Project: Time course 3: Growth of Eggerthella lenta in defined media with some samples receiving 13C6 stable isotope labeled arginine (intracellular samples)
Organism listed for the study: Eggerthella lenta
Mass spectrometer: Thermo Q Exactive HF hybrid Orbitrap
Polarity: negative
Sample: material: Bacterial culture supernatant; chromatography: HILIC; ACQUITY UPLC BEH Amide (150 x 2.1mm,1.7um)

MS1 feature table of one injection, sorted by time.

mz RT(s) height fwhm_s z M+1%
261.8134 145 1.5e4 11 - -
308.9667 145 1.5e4 5 - -
274.9864 146 4.9e4 11 - -
258.8192 146 2.7e4 22 - -
256.8222 146 2.7e4 11 - -
273.8928 146 2.1e4 20 - -
141.0017 146 1.7e4 29 - -
141.0307 146 1.6e4 30 - -
142.9442 146 1.4e4 10 - -
353.8492 146 1.4e4 64 - -
214.0336 146 1.4e4 7 - -
206.0824 147 2.0e5 9 1 16
99.0089 147 4.8e4 11 - -
128.0176 147 4.6e4 11 - -
150.0312 147 3.9e4 22 - -
103.0401 148 1.5e5 4 - -
259.8164 148 1.1e5 22 - -
187.9080 148 1.6e4 31 - -
116.0717 149 1.0e5 4 - -
162.9400 149 2.5e4 12 - -
299.8664 150 3.1e4 20 - -
248.9527 150 3.0e4 22 - -
125.8732 150 2.6e4 64 - -
126.9359 150 1.9e4 11 - -
326.8303 150 1.7e4 17 - -
214.8209 150 1.4e4 22 - -
231.9952 150 2.4e4 18 - -
146.9716 150 2.1e4 28 - -
90.9885 152 4.5e4 5 - -
231.9499 152 3.3e4 27 - -
185.9627 152 1.7e4 8 - -
190.9386 152 1.5e4 9 - -
217.0154 152 1.4e4 22 - -
103.0401 153 2.2e5 5 - -
297.8695 153 3.3e4 19 - -
253.0932 153 2.5e4 6 - -
108.9357 153 1.9e4 39 - -
146.9414 153 1.8e4 19 - -
212.0212 153 1.8e4 9 - -
267.8747 153 1.5e4 21 - -
